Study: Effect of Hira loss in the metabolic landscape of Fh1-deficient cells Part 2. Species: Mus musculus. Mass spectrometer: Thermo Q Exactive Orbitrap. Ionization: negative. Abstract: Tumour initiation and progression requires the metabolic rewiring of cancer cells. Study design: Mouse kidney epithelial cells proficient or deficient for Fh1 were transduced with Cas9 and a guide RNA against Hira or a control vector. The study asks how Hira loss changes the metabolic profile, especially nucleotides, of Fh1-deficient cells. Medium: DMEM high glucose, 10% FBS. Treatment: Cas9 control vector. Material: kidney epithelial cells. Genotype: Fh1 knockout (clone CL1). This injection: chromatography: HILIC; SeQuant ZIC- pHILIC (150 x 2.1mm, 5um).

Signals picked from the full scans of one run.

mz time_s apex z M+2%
102.064 732 5.7e5 - -
236.903 732 4.7e5 - -
73.233 732 1.3e5 - -
316.869 732 8.5e4 - -
523.999 734 9.1e5 - -
97.974 734 5.6e5 - -
840.310 734 4.3e5 - -
78.956 734 3.8e5 - -
880.786 734 3.2e5 - -
502.031 734 2.2e5 - -
432.856 734 2.1e5 - -
412.870 734 1.9e5 - -
174.947 735 9.5e5 - -
176.944 735 6.8e5 - -
132.946 735 3.8e5 - -
504.011 735 3.2e5 - -
198.918 735 2.7e5 - -
621.977 735 2.3e5 - -
490.882 735 2.1e5 - -
112.986 735 2.0e5 - -
391.905 735 1.8e5 - -
404.054 736 8.4e5 - -
791.322 736 3.9e5 - -
221.060 736 2.5e5 - -
75.009 736 2.2e5 - -
176.923 736 1.9e5 - -
96.980 737 7.5e5 - -
194.978 737 3.3e5 - -
742.334 737 1.8e5 - -
194.982 737 8.4e4 - -
322.045 739 2.5e5 - -
211.134 739 1.9e5 - -
119.035 739 1.7e5 - -
155.108 739 1.6e5 - -
280.036 739 1.4e5 - -
249.171 741 2.9e5 - -
74.991 741 2.1e5 - -
514.824 741 2.0e5 - -
191.129 741 1.1e5 - -
230.991 743 4.9e5 - -
221.182 743 2.5e5 - -
92.022 743 1.8e5 - -
142.051 743 1.5e5 - -
114.056 743 1.3e5 - -
168.050 743 1.2e5 - -
203.067 744 4.3e5 - -
73.029 745 6.1e5 - -
99.045 745 1.8e5 - -
158.082 745 1.3e5 - -
87.009 746 7.9e5 - -
261.038 746 2.4e5 - -
534.805 746 1.9e5 - -
359.015 746 1.5e5 - -
109.041 746 1.5e5 - -
632.782 746 1.4e5 - -
114.995 748 2.7e5 - -
804.790 748 1.6e5 - -
264.160 748 1.1e5 - -
98.967 749 4.0e5 - -
445.053 749 1.5e5 - -
194.932 749 1.2e5 - -
199.134 749 1.1e5 - -
421.006 749 1.0e5 - -
136.962 749 9.5e4 - -
94.030 750 1.2e5 - -
323.029 750 8.9e4 - -
610.800 751 9.3e5 - -
601.989 751 2.0e5 - -
297.047 751 1.7e5 - -
144.066 751 1.1e5 - -
145.123 751 1.1e5 - -
239.129 751 8.2e4 - -
608.837 753 3.8e5 - -
287.995 753 1.2e5 - -
139.023 753 1.0e5 - -
489.994 753 8.9e4 - -
284.268 753 8.7e4 - -
136.949 753 7.7e4 - -
136.040 753 7.3e4 - -
510.860 754 7.5e5 - -
706.814 754 2.3e5 - -
532.842 754 1.5e5 - -
129.039 754 1.5e5 - -
630.819 754 1.3e5 - -
96.944 754 1.2e5 - -
526.825 754 9.2e4 - -
624.803 754 8.3e4 - -
600.008 754 7.5e4 - -
189.052 755 6.4e5 1 -
152.986 755 4.0e5 - -
98.967 755 3.1e5 - -
454.977 755 2.7e5 - -
96.982 755 1.1e5 - -
172.025 755 1.0e5 - -
358.003 755 9.5e4 - -
728.795 755 8.4e4 - -
103.004 755 8.0e4 - -
478.923 755 7.7e4 - -
552.954 755 7.6e4 - -
364.945 757 6.3e5 - -
